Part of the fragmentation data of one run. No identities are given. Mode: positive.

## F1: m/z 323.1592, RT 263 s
Medium [5-25%]: 234.1164	119.0895	243.1727	105.0325	208.0935	249.1208	287.1678	181.0858	286.1843	251.1862	303.1100	206.0707	255.0520	205.1152	245.0654	289.1815	304.2430	187.1248	279.1799	163.1057	244.0634	265.2655	306.1401. Tall [25-100%]: 323.1604	321.1545	283.2643	171.1231	321.2102.

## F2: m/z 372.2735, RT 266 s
Medium [5-25%]: 165.1282	170.0948	231.1019	180.1257	139.1026	213.1483	95.0530	248.1622	306.2903	353.2481	353.2788	339.2729	234.0842	91.0559	142.1691	231.1786	183.1582	198.1038. Tall [25-100%]: 372.2711	216.1266	352.2648	244.1816	293.2143	343.2044	109.0924	128.1476	370.2553	370.2883.

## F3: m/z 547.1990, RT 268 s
Short [0-5%]: 547.1960	234.0784	544.3266	544.2816	544.4142	261.0941	351.2170	232.0813	165.1001	233.0461	259.1154	338.0447	272.8441	480.2902	296.2013	515.3086	118.0341	232.1487	370.1815	307.1572	283.1900	209.0935	269.1501. Medium [5-25%]: 233.0786	545.3410	545.2703. Tall [25-100%]: 337.1034	338.1094.

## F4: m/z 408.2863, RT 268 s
Short [0-5%]: 391.2904	277.2133	348.2713	390.2658	278.2130	101.0597	199.1712	159.0851	365.2784	275.2290	99.0893	292.2065	288.2020	257.0501. Medium [5-25%]: 115.0656	388.2717	274.2191	296.2234	114.0380	406.1884	246.2200	284.1811	351.1997	367.1231. Tall [25-100%]: 114.0671	406.2894	408.2899	295.2264.

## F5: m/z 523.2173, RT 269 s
Short [0-5%]: 118.0874. Medium [5-25%]: 463.1824	337.0962	521.2971	181.0819	521.2796	464.2010	365.1460	365.1266	403.1625	343.1401	307.1812	343.1595	283.1118	213.1508	307.1079	272.1518	520.2971	265.0980	376.2066	360.9114	520.3488	237.1215	150.1229	163.1077	250.1080	378.1284. Tall [25-100%]: 523.2155.

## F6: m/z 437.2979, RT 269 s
Medium [5-25%]: 420.2357	417.2114	250.1803	280.1879	164.0760	435.1800	230.1858	211.0995	401.2281	222.1989	326.2605	406.3023	259.1238	114.0517	266.1756	265.0931	114.0693	196.9962	386.2320	175.1026	381.2116	134.0238	205.1211	262.0831	269.1970	293.1537. Tall [25-100%]: 437.3015	435.2689.

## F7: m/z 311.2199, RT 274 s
Medium [5-25%]: 255.0270	257.1939	194.0719	190.1079	173.1161	203.1249	275.1636	95.0853	309.1643	190.1617	196.1489	251.1852	149.0595	112.1094	192.1481	99.0788	266.1923. Tall [25-100%]: 293.2078	311.2162	309.1974	295.2295	275.1995	294.2083	291.1973	131.0897	293.1708	167.1028	179.1019.

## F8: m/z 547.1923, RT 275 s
Short [0-5%]: 251.1495	279.0899	545.2159	335.2131	295.2342	423.1794	337.1924	201.1181	97.0649	203.1445	339.0958	172.1219	227.1253	117.9918	254.1147	244.1868	544.2590	197.1382	130.0478	289.1091. Medium [5-25%]: 338.1063	233.0838	261.1107	545.2642	545.3042	234.0835	545.3607. Tall [25-100%]: 337.1025.

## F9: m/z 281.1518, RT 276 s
Tall [25-100%]: 225.0907	95.0887	247.2302	173.1278	152.0736	121.1035	211.0393	258.0808	135.0819	236.2018	249.0859	107.0476	187.1040	125.0408	174.1165	217.1585	228.1235	236.1744	85.0959	147.0064	197.1613	206.1159	167.1282	111.1109	265.1875	195.0863	197.0824	123.0438.

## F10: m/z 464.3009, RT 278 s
Medium [5-25%]: 295.2201	292.1976	181.1218	171.0874	433.2869	114.0661	462.3168	151.0676	320.1892	462.2694	182.0851	446.3153	462.2068	152.1066	461.2245	157.1037	320.1653	149.0554	98.1085	273.1845	364.2149	161.1312. Tall [25-100%]: 170.0801	168.0644	169.0728	432.2699	464.3061	277.2147.

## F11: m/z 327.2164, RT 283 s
Tall [25-100%]: 307.1911	309.2007	310.1901	155.1045	308.2020	293.2012	311.2279	166.0714	157.0777	203.1355	161.1308	251.1189	245.1616	325.2018	206.1321	311.1738	290.1826	291.2002	325.3066	197.1167	140.1103	185.1179	119.0880	175.1497	171.0588	132.0974	107.0399	218.1501.

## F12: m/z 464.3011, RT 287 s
Short [0-5%]: 177.1248	432.2017	195.1443	462.2562	434.2869	462.3260	433.1952	170.0436	434.2345	414.2672	290.1757	95.0868. Medium [5-25%]: 464.2959	168.0644	280.1860	292.1859	364.2100	277.2121	446.2871	248.1664	247.1292	462.2983	171.0762	433.2703	347.1127. Tall [25-100%]: 170.0809	432.2727	169.0728.

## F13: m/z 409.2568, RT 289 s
Short [0-5%]: 309.1485	311.2191	281.1320	207.1170	339.1901	391.2187	402.2552	407.3060	214.1439	259.1303	342.1522	184.0690	318.2225	392.2943	238.1002	293.2100	365.2117	394.1814	117.0886	197.1558	252.7303	256.1663	352.1815	373.2452. Medium [5-25%]: 295.2300	407.2311	392.2595. Tall [25-100%]: 409.2531.

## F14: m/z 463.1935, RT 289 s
Medium [5-25%]: 243.0854	170.0787	347.1097	233.0680	237.0837	461.2469	169.0694	443.2750	247.1434	461.2818	168.0590	276.1685	447.2940	433.2771	461.3437	277.1928	320.2104	446.2896	110.1081	444.2558	164.0352	163.0378	262.1812	182.1557	137.0324. Tall [25-100%]: 463.1952	432.2741	276.1949.

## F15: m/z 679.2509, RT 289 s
Short [0-5%]: 351.2071	337.2390	677.3815	349.1854	353.2404	365.1984	433.2186	365.0383	335.2128	307.1578	269.1483	336.1848	338.2424	353.2033	640.3888	367.0939	223.1001	151.0984	334.2302	337.0312	366.2361	305.1182. Medium [5-25%]: 366.1356	338.1089	367.1907	367.1397. Tall [25-100%]: 365.1358	337.1068.

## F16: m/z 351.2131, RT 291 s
Short [0-5%]: 317.1654	251.2034	349.0883	333.1667	172.1140	317.1965	149.1243	277.1492	225.1176	151.0641	283.0595	158.0878	331.1229	334.2084	195.0993	264.1277. Medium [5-25%]: 349.1949	293.2024	277.1129	335.2455	103.0319	333.2015	205.1189	275.1764	167.1078	151.0762	322.2119. Tall [25-100%]: 351.2102.

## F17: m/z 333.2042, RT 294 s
Short [0-5%]: 105.0329	157.0852	93.0689	280.2336	125.0905	105.0717	212.1473	123.0899	233.2257	158.0937	262.0825	97.0074	184.1327	275.1446	173.1130	185.1311	196.9935	270.2542. Medium [5-25%]: 279.2366	196.1405	297.2403	295.2195	261.2193	251.2460	139.1108	155.1024. Tall [25-100%]: 333.2017	149.0592.

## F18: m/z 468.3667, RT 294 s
Medium [5-25%]: 233.0752	452.3143	111.1178	172.1241	190.1135	354.2781	177.0912	276.0696	193.1190	247.1603	233.0481	264.1591	450.3433	155.1014	410.1805	275.1937	291.1849	350.1534. Tall [25-100%]: 468.3632	261.1108	466.3147	312.2136	466.2781	225.1712	294.1958	448.3384	139.1110	433.2802.

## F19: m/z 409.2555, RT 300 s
Short [0-5%]: 295.1536	269.1383	233.0677	391.2909	392.2711	101.0982	343.7351	291.2324	392.3058	97.0611	309.1678	251.1708	147.1164	264.1396	171.0739	325.2121	194.1585	221.1045	250.1760	276.0793	348.2425	392.2104	293.1019	293.2122	407.2878. Medium [5-25%]: 407.2278	407.2464. Tall [25-100%]: 409.2542.

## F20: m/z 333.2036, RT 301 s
Medium [5-25%]: 296.2303	173.1150	277.2138	189.1083	253.1985	150.0653	314.2404	129.0551	331.2476	313.2390	315.2104	193.1550	313.2001	109.0955	217.1210	177.1482	331.2088	314.2142	279.1301	279.2037	214.1926	238.1916	297.2245	103.0567. Tall [25-100%]: 149.0568	333.1994	253.2224	295.2291.

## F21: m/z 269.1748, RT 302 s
Short [0-5%]: 166.0765. Medium [5-25%]: 161.1368	180.1393	183.1003	183.0618	211.2048	153.0862	233.1908	251.2037	114.1000	175.1548	250.1324	250.1587	139.1082	167.1129	133.0993	205.0807	267.1658	105.0661	109.1005	121.0786	267.1400	251.1236	251.1762	215.1395	247.0908	253.1787. Tall [25-100%]: 269.1714.

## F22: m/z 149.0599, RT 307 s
Medium [5-25%]: 105.0305. Tall [25-100%]: 149.0596.

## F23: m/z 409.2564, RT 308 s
Medium [5-25%]: 148.0597	407.2992	390.2679	335.1489	118.0800	175.1540	107.0844	119.0823	215.0921	311.2024	299.1946	279.2317	191.1334	140.0671	149.0625	229.0047	293.1994	391.2523	79.0553	130.0392	407.1665	239.1004	150.0612	164.0801	259.0703	132.0694. Tall [25-100%]: 407.2413	409.2541.

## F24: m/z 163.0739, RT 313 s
Short [0-5%]: 107.0748. Tall [25-100%]: 163.0704	105.0321.

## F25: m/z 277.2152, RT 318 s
Short [0-5%]: 177.1668	171.1068	145.0910	97.1021	150.1361	139.1104. Medium [5-25%]: 93.0670	107.0557	259.2033	107.0865	109.1047	119.0903	135.1125	195.1424	260.2267	133.1066	260.1671	95.0853	151.0162	207.1245	113.0668	149.1346	111.0764	217.1573	146.0672	217.1938	261.2080. Tall [25-100%]: 277.2122.

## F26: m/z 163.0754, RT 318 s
Medium [5-25%]: 91.0561	101.0964	106.0371. Tall [25-100%]: 163.0793	105.0324	107.0625.

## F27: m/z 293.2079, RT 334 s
Short [0-5%]: 259.2101	171.1106	229.1964	276.2230	170.1057	235.2001	247.2043	187.1160	196.1666	149.0511	112.0574	241.1746	259.1834	135.1167	291.1721	179.1391	139.1426	278.1941	291.1986	137.0944	247.1723	100.0761. Medium [5-25%]: 99.0809	277.2130	277.1968	275.1896	249.2218. Tall [25-100%]: 293.2055.

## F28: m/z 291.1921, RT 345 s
Short [0-5%]: 171.1180	189.1077	265.2187	121.0965	137.1036	147.0847	123.0786	229.0798	149.0586	256.2495	125.0966	169.0993	147.1149	154.1228	187.1543	109.0540	229.2278	119.0892	177.1149	273.1689	95.0793	117.0741	165.0500	133.0882. Medium [5-25%]: 275.2003	193.1217	219.1731. Tall [25-100%]: 291.1911.

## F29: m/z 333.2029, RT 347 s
Short [0-5%]: 315.1290	163.0778	133.1043	137.1316	105.0719	201.0408	257.1749	174.0837	316.1842	97.0971	199.1482	258.1719	263.1831	203.0800	331.2478	178.1322	273.1385	259.2010	331.1090	196.1026	313.2471	106.0231. Medium [5-25%]: 331.1816	150.0619	287.1539	149.0114. Tall [25-100%]: 333.2005	149.0596.

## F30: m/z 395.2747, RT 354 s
Short [0-5%]: 377.2851	101.0800	114.0628	210.1915	84.0780	157.1055	225.2019	177.1632	115.0236	219.1713	279.2427	203.1309	233.0593	98.0742	222.1966	237.1072	295.1678	131.0829	100.0617	137.0650	229.1705	161.0939	99.0818. Medium [5-25%]: 100.0774	393.1875	378.2722. Tall [25-100%]: 395.2721	393.2584.

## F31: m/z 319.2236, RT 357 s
Short [0-5%]: 204.0980	205.1392	302.2181	271.2107	99.0793	245.2114	218.1535	150.0602	143.0882	313.1033	285.2173	283.0661	303.1888	191.2017	303.2355	272.2692	316.9449	315.2341	198.1385. Medium [5-25%]: 301.2129	317.2022	317.1402. Tall [25-100%]: 319.2226.

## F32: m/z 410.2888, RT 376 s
Medium [5-25%]: 245.2267	240.1505	279.2278	149.0477	102.0565	217.1688	239.1269	97.1048	408.3220	273.2186	393.3355	181.0446	310.2392	320.2581	95.0878	179.1825	224.1459	132.0703	295.2429	341.2321	87.1059	163.1434	166.1035. Tall [25-100%]: 148.0624	130.0497	263.2411	148.0312	392.2711.

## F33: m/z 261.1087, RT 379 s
Short [0-5%]: 91.0496	259.1937	109.1061	179.1804	244.2147	127.1145	173.1380	177.1592	187.1441	111.0646	140.1456	136.1247	115.0653	217.1889	139.0747	119.0775	243.2189	243.1893	133.0704	245.1681	136.0000	189.1625	83.0803	259.1606	109.0858. Medium [5-25%]: 245.2272	123.1184. Tall [25-100%]: 261.1087.

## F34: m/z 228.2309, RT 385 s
Medium [5-25%]: 108.0916	191.1876	93.0718	127.1128	209.1885	125.0942	135.1214	171.1424	210.1044	111.1091	156.0840	99.0485	149.1379	97.1003	139.1129. Tall [25-100%]: 228.2339	209.1484.

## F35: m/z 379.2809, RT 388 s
Short [0-5%]: 95.0883	291.2801	124.0431	241.2561	120.0724	167.1767	84.0750	162.0680	293.1859	311.2361	377.2053	279.1776	364.3039	301.1725	319.2244	301.1300	266.1343	363.2595	213.2255	337.1029	319.2820	185.1486	267.2239	306.1855	100.0777	201.1750. Medium [5-25%]: 377.2609. Tall [25-100%]: 379.2810.

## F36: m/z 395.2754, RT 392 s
Short [0-5%]: 253.1409	240.1173	167.0668	393.2431	378.3008	97.0236	393.3420	139.0356	196.1930	267.1521	377.3229	266.1500	195.1045	354.3024	279.1174	350.3428	239.0882	255.1469	378.2612. Medium [5-25%]: 265.1400	140.0440	239.1241	279.1530	153.0485	377.2448	172.0323	377.2828. Tall [25-100%]: 395.2753.

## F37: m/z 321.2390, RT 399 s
Short [0-5%]: 93.0678	133.0899	123.1165	89.0635	109.1011	189.1441	283.2431	151.0981	235.1505	165.1630	165.1358	79.0409	175.1065	217.1493	319.3049	203.1275	278.1014	95.0840	234.7533	197.1188	306.2523	107.0850. Medium [5-25%]: 319.2221	207.1727	305.2031	287.2370. Tall [25-100%]: 321.2379	305.2497.

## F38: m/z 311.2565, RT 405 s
Medium [5-25%]: 149.1322	291.2677	97.1006	183.1350	293.2450	274.2602	111.1182	273.2637	293.2036	196.0674	85.0985	197.1417	231.1573	217.1912	275.2389	274.1766	309.2366	211.1661	228.1989	196.1622	279.1272	91.0524	263.2267	107.0804	125.0886	123.0965	235.2059. Tall [25-100%]: 311.2533.

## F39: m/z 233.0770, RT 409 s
Short [0-5%]: 193.0210	150.1325	231.2013. Tall [25-100%]: 233.0783.

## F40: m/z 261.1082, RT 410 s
Short [0-5%]: 245.2281	163.1538	119.0848	245.2038	151.1472	259.0603	132.0863	81.0154	235.9551. Medium [5-25%]: 141.1280. Tall [25-100%]: 261.1077.

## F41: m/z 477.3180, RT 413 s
Short [0-5%]: 295.2109	459.3120	193.1109	337.2429	279.2296	207.0510	323.1600	162.1388. Medium [5-25%]: 317.2055	183.0949	336.2173	417.2917	405.2076	475.3040	248.1319	337.2703	293.2007	167.0684	365.2239	163.0054	319.1935	335.1133	318.2138	265.1206. Tall [25-100%]: 477.3218	335.2195	207.0969	247.1267.

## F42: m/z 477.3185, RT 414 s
Short [0-5%]: 279.1559	350.1973	167.0472	263.1307	335.1430	317.1646	336.1495	169.0152	107.0842	109.0893	93.0722	211.0690	318.2188	319.2231. Medium [5-25%]: 336.2260	317.1937	183.0955	248.1310	336.1786	417.2925	283.1596	475.2965	208.1024	177.1002. Tall [25-100%]: 335.2172	477.3201	247.1271	207.0977.

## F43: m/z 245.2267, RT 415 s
Short [0-5%]: 179.1881. Medium [5-25%]: 124.0876	121.1043	161.1320	133.1087	132.9935	163.1459	164.1664	119.0799	107.0897	95.0854	151.1421	135.1143	105.0356	203.1445	217.1668	120.0918	175.1498	161.1132. Tall [25-100%]: 245.2249.

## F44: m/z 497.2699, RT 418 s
Short [0-5%]: 215.1333	95.0815	494.2858	463.3113	395.2019	479.3714	277.2191	245.1069	383.1808	367.1394	159.0926	140.0437	293.1437	494.3276	242.0725	481.3505	189.1135	209.1101	102.0751	119.0890	253.8512	480.3265	261.1096	181.0989. Medium [5-25%]: 495.3374	441.2034	480.3644. Tall [25-100%]: 497.2725.

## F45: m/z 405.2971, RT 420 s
Short [0-5%]: 295.2356	335.2672	132.1029	171.0861	174.1381. Medium [5-25%]: 313.2408	201.1640	387.2792	175.1478	203.1821	314.2650	163.1052	215.1777	93.0653	199.1413	187.1477	257.1912	403.2744	109.0974	313.2101	315.2720	388.2972	275.1904	295.2499	295.1949	176.1235	171.1100. Tall [25-100%]: 405.2979.

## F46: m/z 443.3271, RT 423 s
Tall [25-100%]: 315.0952	441.3138	233.0751	123.1224	441.2591	361.3308	215.0502	167.0726	423.3120	354.2867	175.0885	202.1120	187.1841	227.1825	162.9912	177.0995	321.1682	388.2920	423.3726	179.0358	192.1319	371.1542	179.0652	389.1371	133.0630	137.1002	191.0888	181.1230.

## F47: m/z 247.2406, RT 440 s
Short [0-5%]: 205.1980	229.1485	231.0387. Medium [5-25%]: 135.1223	149.1335	206.1347	99.0767	156.0866	163.1380	93.0565	165.1383	147.1214	228.1736	189.1192	204.8478	109.1031	161.1371	96.0908	191.1768	229.1201	121.0950	179.1394	245.2296	165.1615. Tall [25-100%]: 247.2406	124.0881.

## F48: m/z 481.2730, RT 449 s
Medium [5-25%]: 123.0808	364.3266	479.3371	207.0996	423.2009	214.0713	365.3250	143.0693	167.0652	367.1139	424.2116	336.2350	337.2547	478.3204	478.3671	168.1440	402.3470	131.0791	94.0631	215.1416	263.2365	173.1194	249.1750	446.3444	420.3352	228.0385. Tall [25-100%]: 479.2562	481.2666.

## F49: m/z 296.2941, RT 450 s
Short [0-5%]: 97.0968	125.0999	266.2446	280.1573	186.0904	272.2402	94.0623	100.0797	149.1349	257.2435	83.0843	247.2439	261.2296	86.8931	265.2445	128.0981	107.0838	114.0932	234.1992	254.2462	253.2388	122.0694	140.0862. Medium [5-25%]: 277.2117	95.0897	237.2198	254.2797. Tall [25-100%]: 296.2967.

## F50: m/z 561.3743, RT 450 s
Medium [5-25%]: 207.0824	263.2400	501.3442	250.1656	261.1001	501.3641	339.2976	207.1061	250.1222	559.4592	502.3593	208.1456	281.1344	271.1697	278.1720	105.0636	544.4706	558.3041	133.1059. Tall [25-100%]: 561.3763	249.1470	267.1592	207.1334	559.3748	559.3298	251.1229	335.2217	325.1945.

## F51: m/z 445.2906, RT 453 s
Short [0-5%]: 301.1418	191.1005	428.3613	175.1175	281.2452	393.3568	211.1163	394.3469	389.1666	185.0432	443.2487	222.0683	315.0693	351.2292	412.3474	318.2071	97.1034	251.1755	411.3450	148.8220	189.1137	145.1004. Medium [5-25%]: 302.2151	443.3275	427.3509	429.3613. Tall [25-100%]: 301.2117	445.2929.

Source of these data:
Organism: Homo sapiens
MS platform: maXis
Method: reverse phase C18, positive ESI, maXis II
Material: skin swab
Extract: 80% methanol
Clinical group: deceased
Treatment: decomposition of donor body outdoors
Data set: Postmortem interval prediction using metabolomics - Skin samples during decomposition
